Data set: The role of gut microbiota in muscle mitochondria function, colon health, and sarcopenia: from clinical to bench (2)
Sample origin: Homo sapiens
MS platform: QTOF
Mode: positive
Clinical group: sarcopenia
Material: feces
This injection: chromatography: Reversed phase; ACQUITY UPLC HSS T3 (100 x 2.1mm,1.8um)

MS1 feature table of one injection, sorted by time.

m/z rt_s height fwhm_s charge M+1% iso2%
177.947 250 3.8e2 10 - - -
172.977 250 3.3e2 5 - - -
81.033 250 3.1e2 9 - - -
445.289 252 4.3e2 2 - - -
97.065 252 2.9e2 5 - - -
329.147 252 5.9e2 3 - - -
307.164 252 5.6e2 2 - - -
279.158 253 6.1e2 40 - - -
633.337 253 5.8e2 3 2 50 -
299.146 253 2.7e2 6 - - -
271.153 253 2.7e2 4 - - -
335.149 253 2.6e2 3 - - -
256.964 254 1.5e3 27 - - -
381.201 254 1.3e3 3 1 30 -
253.142 254 1.1e3 18 - - -
197.153 254 3.6e2 10 - - -
267.158 254 3.4e2 12 - - -
395.196 254 3.0e2 12 - - -
237.148 254 6.7e2 31 - - -
309.167 255 5.0e2 9 - - -
107.967 255 4.0e2 10 - - -
338.967 255 4.0e2 26 - - -
195.138 255 9.2e2 13 - - -
293.185 255 7.5e2 4 - - -
213.148 255 5.1e2 17 - - -
655.350 256 6.0e2 4 - - -
467.301 256 4.8e2 2 - - -
141.040 256 3.5e2 8 - - -
130.159 256 3.4e2 34 - - -
353.169 256 7.1e2 5 - - -
299.011 256 4.8e2 2 - - -
266.107 256 4.0e2 2 - - -
182.049 256 3.6e2 2 - - -
198.113 257 1.5e3 3 - - -
282.102 257 7.8e2 3 - - -
141.023 257 7.0e2 2 - - -
223.025 257 4.4e2 2 - - -
159.992 257 3.3e2 16 - - -
102.969 257 4.5e2 11 - - -
570.358 257 3.6e2 2 - - -
374.254 258 5.9e2 4 - - -
565.394 258 4.7e2 2 - - -
677.362 258 5.8e2 4 2 80 -
682.872 258 3.9e2 2 - - -
209.081 258 3.6e2 3 - - -
416.301 259 5.0e2 4 - - -
341.191 259 3.8e2 5 - - -
57.071 260 5.3e2 10 - - -
592.371 260 3.7e2 2 - - -
405.245 261 3.6e2 5 - - -
699.376 261 6.6e2 6 2 72 -
704.884 261 4.2e2 2 - - -
376.138 261 3.3e2 2 - - -
343.104 262 4.5e2 6 - - -
283.083 262 4.0e2 4 - - -
145.017 262 3.5e2 3 - - -
201.087 262 6.6e2 7 - - -
614.383 262 6.2e2 2 - - -
83.086 262 5.9e2 8 - - -
511.327 262 4.3e2 2 - - -
102.969 262 3.6e2 13 - - -
513.805 262 3.2e2 2 - - -
379.173 263 8.0e2 4 - - -
264.075 263 6.6e2 7 - - -
55.054 263 5.1e2 10 - - -
164.071 263 4.4e2 3 - - -
167.070 263 4.2e2 3 - - -
182.082 263 8.1e2 3 - - -
417.131 263 4.8e2 2 - - -
245.123 263 4.7e2 7 - - -
213.112 263 4.5e2 2 - - -
592.318 263 2.9e2 5 - - -
330.227 264 8.6e2 3 - - -
101.096 264 6.1e2 9 - - -
721.388 264 5.3e2 4 2 70 -
383.110 264 4.5e2 2 - - -
487.193 264 4.0e2 2 - - -
726.897 264 3.5e2 3 - - -
748.910 265 4.0e2 4 - - -
636.397 265 3.8e2 2 - - -
743.401 266 5.8e2 3 2 79 -
302.987 266 5.3e2 2 - - -
267.158 266 3.2e2 3 - - -
113.060 266 2.9e2 4 - - -
365.194 267 2.8e2 3 - - -
762.937 268 1.3e3 4 2 80 -
277.141 268 4.0e2 29 - - -
263.126 268 2.3e2 4 - - -
104.993 268 4.7e2 13 - - -
765.414 268 4.1e2 3 2 101 -
163.093 269 9.2e2 3 - - -
134.091 269 5.0e2 2 - - -
146.092 269 3.1e2 2 - - -
220.127 269 1.6e3 4 1 23 -
275.109 269 1.6e3 4 - - -
282.138 269 1.1e3 4 - - -
472.292 269 8.0e2 2 - - -
162.087 269 7.1e2 3 - - -
495.281 269 6.1e2 2 - - -
135.098 269 5.6e2 2 - - -
